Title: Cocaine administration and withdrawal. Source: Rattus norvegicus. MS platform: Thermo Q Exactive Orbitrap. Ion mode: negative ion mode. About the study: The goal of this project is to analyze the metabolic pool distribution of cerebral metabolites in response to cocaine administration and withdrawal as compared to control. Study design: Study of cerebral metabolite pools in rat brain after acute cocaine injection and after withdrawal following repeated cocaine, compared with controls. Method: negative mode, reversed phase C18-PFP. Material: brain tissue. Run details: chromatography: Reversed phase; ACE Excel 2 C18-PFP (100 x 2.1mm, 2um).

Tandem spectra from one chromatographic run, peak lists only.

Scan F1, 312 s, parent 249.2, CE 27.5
#;Mass;Height
1;151.1;7
2;204.5;14
3;205.2;100
4;229.1;3
5;231.2;18

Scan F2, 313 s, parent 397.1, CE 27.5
#;Mass;Height
1;287.1;8
2;340.2;12
3;341.1;6
4;342.1;5
5;343.2;2
6;352.2;3
7;353.2;9
8;354.3;3
9;355.1;7
10;369.1;100
11;370.2;27
12;379.1;4
13;395.2;5
14;397.2;6

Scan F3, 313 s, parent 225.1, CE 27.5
#;Mass;Height
1;207.2;6
2;225.1;100

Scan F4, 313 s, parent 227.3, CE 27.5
#;Mass;Height
1;208.1;55
2;209.2;5
3;227.1;100

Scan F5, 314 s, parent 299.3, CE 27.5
#;Mass;Height
1;113.1;4
2;139.1;3
3;140.1;5
4;155.2;5
5;156.1;5
6;167.0;5
7;169.1;9
8;171.0;2
9;183.0;33
10;184.0;35
11;184.9;29
12;186.1;6
13;198.0;4
14;199.1;4
15;200.1;4
16;213.2;3
17;226.2;2
18;234.4;5
19;239.0;3
20;253.2;54
21;254.2;56
22;255.1;5
23;280.5;11
24;281.2;100
25;282.3;21
26;283.1;2
27;297.5;13
28;299.3;7

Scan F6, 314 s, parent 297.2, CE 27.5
#;Mass;Height
1;139.1;21
2;155.0;17
3;156.1;2
4;167.1;3
5;182.9;100
6;184.1;59
7;185.2;3
8;197.0;4
9;198.0;8
10;212.1;3
11;225.1;5
12;226.0;2
13;233.2;7
14;239.0;2
15;251.3;5
16;253.2;96
17;254.3;13
18;279.3;8
19;297.2;25

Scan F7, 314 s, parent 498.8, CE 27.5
#;Mass;Height
1;205.3;9
2;225.0;17
3;235.2;10
4;249.1;56
5;301.4;12
6;302.2;11
7;395.1;8
8;417.3;17
9;425.4;100
10;426.4;55
11;428.5;10
12;435.5;8
13;437.4;20
14;439.4;10
15;440.7;7
16;441.4;16
17;451.8;11
18;453.2;16
19;454.3;27
20;455.4;37
21;461.3;12
22;465.4;13
23;467.3;8
24;469.6;10
25;478.0;9
26;479.4;17
27;480.5;18
28;481.5;25

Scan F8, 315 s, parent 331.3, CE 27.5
#;Mass;Height
1;313.4;100
2;314.3;18
3;331.3;4

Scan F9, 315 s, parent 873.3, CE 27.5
#;Mass;Height
1;726.6;100
2;741.8;14
3;752.7;14
4;753.6;3
5;797.6;2
6;811.8;7
7;812.8;3

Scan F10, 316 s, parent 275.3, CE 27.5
#;Mass;Height
1;177.2;12
2;231.2;100
3;257.2;6

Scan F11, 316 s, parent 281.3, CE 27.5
#;Mass;Height
1;97.1;2
2;181.0;4
3;182.1;6
4;183.2;3
5;184.2;2
6;191.2;4
7;195.1;5
8;197.2;3
9;198.1;8
10;225.3;3
11;237.1;8
12;238.0;2
13;245.3;3
14;262.0;3
15;263.2;96
16;264.2;24
17;281.3;100

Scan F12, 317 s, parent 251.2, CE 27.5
#;Mass;Height
1;82.8;3
2;206.2;4
3;231.2;2
4;233.1;100
5;234.1;8
6;251.2;10

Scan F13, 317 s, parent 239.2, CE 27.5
#;Mass;Height
1;97.0;1
2;221.1;16
3;222.2;2
4;223.1;2
5;239.2;100

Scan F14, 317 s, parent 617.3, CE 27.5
#;Mass;Height
1;203.1;3
2;222.9;6
3;241.0;40
4;242.1;2
5;257.2;24
6;258.1;5
7;301.3;100
8;302.2;17
9;315.1;70
10;316.1;8
11;333.0;5
12;437.2;94
13;438.3;18
14;455.2;3

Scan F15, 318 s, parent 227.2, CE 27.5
#;Mass;Height
1;209.1;3
2;227.1;100

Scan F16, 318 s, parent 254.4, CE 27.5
#;Mass;Height
1;120.9;1
2;145.1;1
3;197.3;6
4;207.2;1
5;209.3;2
6;211.1;9
7;222.9;1
8;230.4;1
9;233.3;5
10;234.4;20
11;235.3;3
12;238.1;13
13;239.1;3
14;240.0;3
15;254.4;100

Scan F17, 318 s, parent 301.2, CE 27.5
#;Mass;Height
1;203.3;6
2;257.2;100
3;283.2;4

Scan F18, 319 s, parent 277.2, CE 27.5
#;Mass;Height
1;179.2;6
2;233.2;100
3;234.3;11
4;257.2;3
5;259.3;22
6;260.3;5
7;275.1;3

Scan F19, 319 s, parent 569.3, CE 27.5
#;Mass;Height
1;223.1;5
2;241.0;54
3;242.0;3
4;253.2;100
5;254.3;17
6;315.1;68
7;316.1;5
8;333.2;2
9;389.2;80
10;390.3;13
11;407.3;2

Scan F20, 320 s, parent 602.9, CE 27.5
#;Mass;Height
1;203.3;3
2;225.1;2
3;257.3;36
4;258.3;11
5;277.2;88
6;278.2;14
7;299.3;3
8;301.2;100
9;302.2;14
10;303.2;4
11;325.2;3
12;415.4;3
13;433.5;6
14;481.6;2
15;527.7;6
16;543.4;2
17;544.5;6
18;569.3;2
19;583.7;3
20;585.3;3

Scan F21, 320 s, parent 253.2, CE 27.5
#;Mass;Height
1;235.2;7
2;253.2;100

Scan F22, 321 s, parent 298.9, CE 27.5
#;Mass;Height
1;134.9;3
2;141.2;3
3;145.2;2
4;158.2;2
5;167.3;2
6;169.1;6
7;171.2;3
8;172.2;4
9;183.1;4
10;184.9;8
11;200.1;3
12;204.9;6
13;224.0;4
14;233.2;3
15;239.4;6
16;241.2;4
17;241.9;4
18;253.2;58
19;254.1;2
20;255.2;12
21;263.0;5
22;265.2;5
23;279.3;6
24;280.3;18
25;281.2;100
26;282.0;6
27;283.0;12
28;284.3;2

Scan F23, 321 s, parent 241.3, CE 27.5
#;Mass;Height
1;223.2;3
2;225.2;1
3;241.2;100

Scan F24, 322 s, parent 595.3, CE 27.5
#;Mass;Height
1;222.9;2
2;240.9;35
3;279.2;100
4;280.2;16
5;315.0;41
6;316.2;3
7;415.2;56
8;416.3;10

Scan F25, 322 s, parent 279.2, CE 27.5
#;Mass;Height
1;83.0;2
2;243.3;4
3;259.1;3
4;261.2;100
5;262.2;11

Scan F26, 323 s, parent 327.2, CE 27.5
#;Mass;Height
1;191.1;10
2;283.2;100

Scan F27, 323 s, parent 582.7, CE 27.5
#;Mass;Height
1;279.2;100
2;280.2;10

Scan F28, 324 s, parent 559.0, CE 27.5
#;Mass;Height
1;427.4;100
2;428.4;37

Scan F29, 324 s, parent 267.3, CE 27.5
#;Mass;Height
1;80.5;1
2;82.9;2
3;169.0;1
4;232.3;1
5;249.3;57
6;250.3;5
7;267.2;100

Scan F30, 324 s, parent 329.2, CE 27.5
#;Mass;Height
1;231.2;9
2;251.2;3
3;285.3;100
4;286.4;6
5;311.3;5

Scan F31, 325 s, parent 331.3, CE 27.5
#;Mass;Height
1;231.3;3
2;232.2;4
3;252.2;2
4;285.2;8
5;286.3;100
6;287.4;12
7;312.5;8
8;313.3;57
9;314.4;13
10;331.4;4

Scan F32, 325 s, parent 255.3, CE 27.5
#;Mass;Height
1;148.6;2
2;237.3;23
3;238.2;6
4;239.9;1
5;255.2;100

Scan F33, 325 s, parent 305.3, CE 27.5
#;Mass;Height
1;206.9;4
2;219.3;3
3;261.3;100
4;262.3;10
5;285.3;6
6;287.3;24
7;288.2;6
8;303.4;2

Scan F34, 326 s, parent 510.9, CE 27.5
#;Mass;Height
1;227.2;40
2;253.1;22
3;281.3;57
4;282.2;100
5;283.2;60
6;288.5;21
7;305.0;38
8;308.3;51
9;310.7;15
10;341.4;27
11;390.6;16
12;397.2;16
13;405.3;17
14;417.3;28
15;423.4;54
16;424.4;16
17;428.1;26
18;455.3;63
19;464.7;15
20;467.6;40
21;479.4;61
22;491.7;15
23;493.3;29
24;495.4;16
25;496.5;79
26;497.4;46
27;509.3;33
28;510.6;20

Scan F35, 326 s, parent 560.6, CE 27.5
#;Mass;Height
1;427.4;100
2;428.4;33
3;429.4;8

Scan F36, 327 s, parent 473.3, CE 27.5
#;Mass;Height
1;205.1;66
2;206.2;9
3;267.1;17
4;268.1;3
5;416.3;3
6;443.3;12
7;444.3;6
8;457.4;93
9;458.3;61
10;459.3;11
11;473.3;100

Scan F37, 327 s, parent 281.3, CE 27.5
#;Mass;Height
1;94.9;3
2;183.2;2
3;245.1;4
4;263.3;100
5;264.2;18
6;281.2;83

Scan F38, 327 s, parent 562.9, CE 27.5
#;Mass;Height
1;279.3;8
2;281.4;5
3;282.5;8
4;295.3;23
5;296.9;14
6;297.5;8
7;324.8;5
8;325.6;15
9;339.2;6
10;365.4;9
11;379.3;21
12;427.3;54
13;428.5;85
14;429.4;76
15;430.4;100
16;431.5;5
17;459.4;9
18;461.0;12
19;488.1;11
20;503.4;18
21;518.7;18
22;519.5;36
23;531.1;8
24;532.5;10
25;533.3;25
26;535.6;9
27;545.4;12
28;563.2;13

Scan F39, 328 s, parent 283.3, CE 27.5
#;Mass;Height
1;156.1;3
2;184.0;5
3;262.6;5
4;264.2;100
5;265.0;28
6;283.2;8

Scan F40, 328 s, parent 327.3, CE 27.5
#;Mass;Height
1;157.0;4
2;183.0;19
3;183.9;9
4;185.0;22
5;186.1;5
6;189.2;4
7;197.9;7
8;212.0;3
9;219.2;2
10;240.9;7
11;243.3;9
12;256.1;4
13;263.0;5
14;281.2;88
15;282.4;4
16;283.3;15
17;284.1;8
18;291.0;9
19;295.3;6
20;298.3;7
21;299.3;22
22;300.2;3
23;308.1;7
24;309.1;100
25;310.3;27
26;311.2;18
27;312.4;3
28;327.1;24

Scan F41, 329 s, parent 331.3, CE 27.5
#;Mass;Height
1;233.2;2
2;287.3;12
3;313.3;100
4;314.3;22
5;331.3;5

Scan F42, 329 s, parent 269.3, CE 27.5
#;Mass;Height
1;251.2;46
2;252.4;7
3;269.2;100

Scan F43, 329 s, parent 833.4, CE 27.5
#;Mass;Height
1;241.0;20
2;255.2;39
3;256.3;7
4;279.2;24
5;280.3;4
6;297.0;13
7;297.9;2
8;391.2;63
9;392.4;8
10;415.2;11
11;553.4;100
12;554.4;19
13;571.4;23
14;572.5;4
15;577.4;29
16;578.4;5
17;699.6;18
18;700.6;13
19;701.6;4
20;741.6;15
21;742.7;7
22;743.7;3

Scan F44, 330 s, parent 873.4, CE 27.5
#;Mass;Height
1;407.2;10
2;543.1;2
3;571.3;10
4;595.3;6
5;726.6;63
6;741.7;100
7;752.6;9
8;753.7;2
9;797.6;3
10;811.6;6

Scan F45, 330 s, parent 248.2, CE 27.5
#;Mass;Height
1;174.1;6
2;205.1;14
3;230.1;100
4;231.2;10
5;233.1;2
6;248.0;6

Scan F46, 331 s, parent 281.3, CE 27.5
#;Mass;Height
1;223.2;4
2;224.0;3
3;253.1;3
4;263.3;100
5;264.3;25
6;281.2;33

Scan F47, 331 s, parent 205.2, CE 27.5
#;Mass;Height
1;189.1;5
2;190.1;1
3;205.1;100

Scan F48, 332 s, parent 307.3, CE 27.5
#;Mass;Height
1;271.1;3
2;287.3;6
3;289.3;100
4;290.3;15
5;307.4;3

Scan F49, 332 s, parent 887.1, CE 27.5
#;Mass;Height
1;367.4;11
2;536.7;14
3;568.6;22
4;581.4;14
5;602.7;17
6;610.6;15
7;738.5;41
8;739.6;20
9;740.5;11
10;754.8;11
11;765.1;28
12;807.1;21
13;809.3;12
14;811.9;15
15;814.1;33
16;815.7;18
17;823.8;68
18;824.6;45
19;825.7;61
20;826.7;56
21;827.5;40
22;829.7;16
23;832.1;100
24;832.9;12
25;834.4;11
26;835.7;15
27;836.9;11
28;866.8;20

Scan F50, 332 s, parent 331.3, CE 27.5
#;Mass;Height
1;313.3;100
2;314.2;23
3;331.3;5

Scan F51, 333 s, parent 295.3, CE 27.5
#;Mass;Height
1;111.0;7
2;153.2;6
3;155.2;5
4;159.3;3
5;169.2;6
6;183.4;4
7;188.8;2
8;195.3;2
9;197.2;10
10;211.2;4
11;213.5;5
12;236.2;6
13;237.1;25
14;238.1;3
15;239.1;3
16;250.1;4
17;251.4;6
18;252.5;5
19;259.3;8
20;266.0;3
21;267.2;7
22;269.1;2
23;276.1;9
24;277.3;100
25;278.3;4
26;281.3;2
27;293.2;15
28;295.6;71
